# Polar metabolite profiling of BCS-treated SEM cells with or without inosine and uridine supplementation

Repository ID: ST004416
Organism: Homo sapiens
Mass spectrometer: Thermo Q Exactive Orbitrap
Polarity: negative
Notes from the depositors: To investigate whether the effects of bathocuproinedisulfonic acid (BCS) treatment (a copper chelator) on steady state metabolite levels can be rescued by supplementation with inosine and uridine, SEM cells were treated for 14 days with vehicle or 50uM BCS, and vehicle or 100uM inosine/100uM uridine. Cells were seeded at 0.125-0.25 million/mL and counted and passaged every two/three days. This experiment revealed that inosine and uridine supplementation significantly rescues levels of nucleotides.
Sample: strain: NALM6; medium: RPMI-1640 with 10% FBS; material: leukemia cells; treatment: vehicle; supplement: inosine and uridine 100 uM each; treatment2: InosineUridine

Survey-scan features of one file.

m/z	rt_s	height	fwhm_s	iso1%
226.013	464	2.1e6	25	-
175.015	464	1.9e6	14	-
175.018	465	4.1e6	15	-
168.014	471	5.8e6	12	-
265.056	471	4.4e6	15	12
255.992	471	2.4e6	13	13
88.040	472	2.2e6	18	-
139.986	473	1.8e6	20	-
331.072	474	2.3e6	45	-
176.029	476	1.9e7	5	-
435.078	476	2.9e6	17	21
169.015	478	5.0e6	13	8
151.005	478	2.5e6	12	7
662.103	478	2.3e6	12	26
145.063	480	7.6e6	10	5
245.030	480	5.5e6	16	10
347.043	480	3.2e6	10	10
375.037	481	1.4e7	8	11
249.025	481	3.0e6	49	-
165.021	481	2.5e6	11	-
374.042	482	4.1e6	10	-
393.048	482	3.0e6	8	-
607.938	483	2.5e6	16	-
119.036	484	3.0e6	14	-
175.086	486	7.5e6	6	-
174.960	486	1.9e6	5	-
124.009	487	7.7e7	14	2
300.039	487	3.2e7	15	9
174.967	487	5.7e6	7	-
175.040	487	4.3e6	3	-
271.004	487	1.9e6	17	-
359.043	488	5.1e7	38	-
174.018	488	1.2e7	30	-
406.009	488	3.8e6	13	-
570.997	488	2.3e6	6	-
322.021	488	2.0e6	23	-
71.014	489	5.8e6	8	-
175.018	490	3.6e7	24	-
174.964	490	1.3e7	18	-
99.009	490	5.3e6	39	-
175.033	491	3.8e7	33	-
175.032	491	3.5e7	26	-
175.038	491	9.7e6	23	-
87.009	493	3.0e7	32	-
391.032	493	4.9e6	16	-
175.086	494	1.6e7	6	-
112.989	494	5.3e6	36	-
175.044	494	4.1e6	15	-
176.029	495	3.3e8	31	18
174.966	495	1.1e7	7	-
86.001	495	3.8e6	21	-
169.993	495	2.9e6	63	-
115.005	496	1.1e8	31	5
213.982	496	9.2e6	62	-
175.010	496	7.6e6	20	-
375.002	496	2.5e6	17	-
351.057	497	1.5e8	29	13
358.046	497	1.4e7	38	-
373.039	497	9.8e6	33	-
71.014	497	5.4e6	18	-
211.002	497	2.8e6	30	-
131.036	497	2.3e6	19	-
175.026	498	4.8e9	31	-
253.002	498	2.8e6	23	-
175.015	501	1.8e7	26	15
178.033	501	4.4e6	31	-
175.041	502	9.0e6	10	-
360.046	502	7.7e6	38	22
175.046	502	3.2e6	22	-
113.026	503	7.9e6	31	-
175.054	503	2.4e6	8	-
199.983	503	2.0e6	41	-
174.962	504	1.1e7	5	-
198.991	504	4.1e6	46	-
86.001	506	3.1e6	10	-
534.122	507	1.4e7	11	21
127.005	507	1.4e7	28	-
353.061	507	4.5e6	28	-
175.052	507	2.3e6	14	-
128.037	509	6.2e6	28	-
174.962	510	8.1e6	6	-
146.047	511	3.1e7	13	5
111.010	512	4.4e6	77	-
155.000	512	3.9e6	52	-
197.987	513	4.3e7	59	-
406.008	513	3.9e6	11	19
182.010	513	3.3e6	54	-
390.080	513	3.2e6	13	29
74.025	513	2.9e6	14	-
277.056	514	7.5e6	37	-
321.046	514	2.2e6	24	-
175.034	515	1.9e7	8	-
174.964	515	6.7e6	6	-
175.089	515	5.8e6	7	-
214.049	515	4.5e6	13	-
229.977	515	2.3e6	13	-
96.970	515	2.2e6	32	-
367.052	517	2.6e7	41	14
305.051	517	2.3e6	33	-
138.021	518	3.2e6	23	-
408.059	518	2.9e6	13	-
573.031	518	2.7e6	13	-
396.998	518	2.0e6	13	-
503.054	521	3.0e7	16	21
506.058	522	9.5e6	16	18
153.998	523	2.1e7	15	-
304.061	523	1.3e7	14	13
307.065	523	3.9e6	14	-
99.009	525	3.3e6	7	-
171.008	527	5.3e6	10	4
175.019	528	5.5e6	16	-
127.005	528	5.1e6	14	-
347.038	528	4.3e6	13	10
375.037	532	2.1e7	30	15
435.078	532	9.2e6	15	20
374.041	532	5.5e6	30	-
75.009	533	7.8e6	13	3
111.010	535	3.8e6	8	-
99.009	538	2.9e6	7	-
94.981	540	3.7e6	47	-
392.052	540	2.1e6	32	-
393.048	541	8.3e6	33	13
426.022	543	2.3e6	22	-
87.009	545	1.5e7	8	-
117.021	545	3.3e6	8	-
606.074	547	1.7e7	15	22
339.057	547	6.3e6	16	12
302.533	547	2.9e6	16	28
385.062	548	1.1e7	51	14
75.009	548	1.9e6	5	-
85.029	549	4.2e6	9	-
117.021	549	3.6e6	24	-
99.009	550	7.1e6	10	-
83.014	550	2.3e6	10	-
426.955	552	9.1e6	25	17
83.014	555	2.9e6	5	-
427.054	556	3.7e7	23	-
408.047	556	1.3e7	23	-
426.057	556	9.1e6	22	-
130.024	556	4.7e6	24	-
75.009	556	2.5e6	8	-
89.024	556	2.4e6	24	4
191.021	557	1.3e8	23	7
147.031	557	1.0e8	24	6
87.009	557	3.4e7	12	-
165.041	557	1.1e7	25	7
71.014	557	2.3e6	17	5
209.031	558	4.9e7	21	7
401.057	558	2.2e7	17	14
419.068	558	1.8e7	17	15
341.073	558	3.8e6	30	14
87.009	559	3.3e7	8	3
383.047	559	1.4e7	20	14
129.021	560	8.4e7	25	-
409.043	560	5.3e7	24	14
391.032	560	2.2e7	28	14
85.029	560	6.9e6	13	4
428.057	560	5.2e6	22	-
89.024	560	2.2e6	5	-
105.020	560	2.1e6	8	-
111.010	561	1.7e7	27	-
99.009	561	1.0e7	17	5
101.025	561	9.3e6	17	-
390.036	561	5.6e6	29	-
75.009	563	1.2e7	7	-
145.016	563	7.2e6	5	-
277.943	565	1.2e7	16	6
163.026	566	2.4e7	16	5
407.027	566	1.6e7	23	15
145.016	566	8.3e6	15	6
148.035	566	4.3e6	15	-
94.981	566	3.6e6	21	-
207.015	567	2.4e7	17	6
75.009	567	1.4e7	16	-
105.020	567	4.3e6	12	-
425.038	568	1.8e7	23	15
406.031	568	4.1e6	22	-
424.041	570	4.6e6	21	-
101.025	572	5.0e6	8	-
245.971	579	1.2e7	15	7
75.009	580	5.1e6	7	-
395.027	585	5.9e6	15	14
96.970	585	2.7e6	34	-
133.016	586	6.7e7	14	4
105.020	586	9.1e6	16	3
333.027	586	6.3e6	12	13
377.017	586	5.4e6	15	13
177.005	586	2.2e6	15	7
115.005	587	7.1e6	10	5
351.038	587	7.0e6	12	12
257.981	587	3.3e6	5	-
275.021	587	2.9e6	10	12
350.041	587	2.0e6	12	-
349.022	588	6.2e6	19	10
319.011	588	4.1e6	10	10
179.057	590	1.2e7	17	-
168.992	592	2.5e6	12	-
136.034	595	2.3e6	6	-
393.012	596	8.0e6	17	11
392.016	596	2.1e6	15	-
170.995	597	2.9e6	13	7
87.009	599	2.4e6	16	-
99.009	599	2.2e6	17	-
75.009	601	2.6e6	13	-
135.031	603	4.1e8	7	-
437.018	603	3.3e6	16	13
128.037	603	1.8e6	52	-
135.031	607	4.4e8	15	0
423.022	607	2.5e8	34	13
207.015	607	1.1e8	19	7
422.026	607	6.1e7	33	-
136.034	607	2.0e7	20	2
565.048	607	6.1e6	15	-
415.037	607	4.3e6	17	13
75.009	607	3.7e6	23	-
117.021	607	2.2e6	10	-
456.993	610	4.1e6	21	19
135.035	610	2.9e6	20	-
505.988	614	2.5e7	16	12
527.957	614	7.3e6	17	27
263.475	614	5.7e6	17	24
735.982	614	3.1e6	16	35
426.020	614	2.1e6	14	13
379.033	618	1.0e7	28	13
363.038	618	7.9e6	23	12
378.036	618	2.8e6	28	-
380.064	618	2.2e6	17	16
362.041	618	1.9e6	23	-
136.034	623	1.0e7	13	-
129.021	623	3.6e6	8	-
129.021	630	3.4e6	34	-
119.000	638	7.5e6	15	4
335.006	638	7.4e6	14	9
136.034	646	4.2e6	15	-
335.043	648	5.0e6	20	11
88.988	652	1.1e7	5	-
425.038	653	1.2e7	12	14
424.041	653	3.2e6	12	-
267.036	653	2.9e6	16	10
209.031	655	9.8e6	16	7
165.042	656	1.7e7	16	6
427.054	656	2.1e6	12	15
304.996	659	8.6e6	12	8
303.999	659	2.1e6	12	-
88.988	661	5.1e7	7	3
307.011	661	7.2e6	15	9
88.988	663	5.7e7	14	2
220.940	663	8.8e6	14	3
298.917	664	3.4e6	12	-
148.956	664	2.2e6	15	-
133.016	669	2.1e6	32	-
96.960	670	3.3e6	7	-
205.000	673	7.5e6	14	6
96.960	675	5.9e6	8	-
409.043	675	5.6e6	26	14
194.928	678	2.2e6	11	-
94.981	682	4.0e6	24	-
482.961	683	1.1e7	15	10
391.032	683	4.1e6	26	14
504.930	683	3.6e6	15	24
191.021	684	4.5e7	18	7
154.016	684	6.8e6	20	7
111.010	684	3.6e6	21	7
251.962	684	2.4e6	15	20
216.015	685	2.1e6	18	-
173.010	686	3.7e6	13	6
135.031	688	1.5e7	5	-
423.022	688	9.0e6	5	14
129.021	688	4.1e6	32	-
407.027	688	3.9e6	5	13
207.015	688	3.5e6	12	-
425.038	688	2.8e6	5	11
422.026	688	2.3e6	5	-
129.021	692	3.4e6	5	-
94.981	695	3.8e6	8	-
423.022	695	3.3e6	5	-
96.960	695	2.8e6	17	-
88.988	697	2.2e6	13	-
124.000	701	2.5e6	7	-
94.981	702	3.8e6	5	-
363.038	703	6.9e6	28	-
381.048	704	1.7e7	19	14
380.052	707	4.6e6	16	-
481.977	707	2.6e6	21	-
122.992	708	2.0e6	6	-
106.997	711	1.0e7	9	8
129.021	711	8.2e6	9	8
94.981	711	4.0e6	20	-
197.987	712	5.6e8	20	7
153.998	712	1.2e8	22	7
173.010	712	8.1e6	15	6
108.005	712	2.9e6	14	-
151.995	712	2.7e6	20	14
111.010	712	2.5e6	26	-
198.987	714	2.7e6	20	-
124.000	715	1.6e7	22	6
197.995	715	3.1e6	20	-
122.992	715	2.9e6	15	-
110.992	715	2.3e6	20	6
152.990	716	6.1e6	20	13
207.015	716	2.9e6	5	-
129.021	717	6.3e6	6	-
129.021	721	4.5e6	9	-
427.054	730	1.8e6	38	14
106.997	731	2.3e6	7	-
213.982	732	7.5e6	51	8
94.981	735	4.1e6	14	-
116.984	737	1.1e7	25	3
337.041	737	5.7e6	17	12
129.021	743	2.3e6	26	-
312.036	746	1.8e6	20	14
189.005	753	1.1e7	14	7
198.005	760	6.0e6	97	8
94.981	760	4.0e6	31	-
347.026	761	1.8e7	18	14
187.967	766	2.4e6	18	6
127.005	774	6.0e6	19	5
337.041	781	7.9e6	15	12
94.981	784	3.8e6	13	-
320.062	786	2.2e7	14	12
302.052	786	9.8e6	13	12
209.010	790	2.0e6	14	11
94.981	796	3.8e6	8	-
289.020	797	3.6e6	16	12
94.981	800	3.8e6	11	-
129.021	800	2.0e6	30	-
129.021	815	2.0e6	10	-
94.981	818	4.0e6	14	-
347.026	824	9.3e6	18	14
94.981	830	3.9e6	11	-
173.105	839	2.7e6	24	7
94.981	852	3.7e6	8	-
94.981	855	3.9e6	4	-
94.981	876	3.7e6	11	-
229.977	881	2.0e6	28	-
410.960	907	4.9e7	24	17
94.981	909	4.0e6	32	-
94.981	919	3.8e6	16	-
94.981	938	3.9e6	16	-
94.981	949	4.0e6	10	-
94.981	960	3.7e6	5	-
94.981	975	3.8e6	5	-
94.981	990	3.8e6	16	-
94.981	1001	3.7e6	6	-
94.981	1017	3.8e6	19	-
94.981	1032	3.7e6	21	-
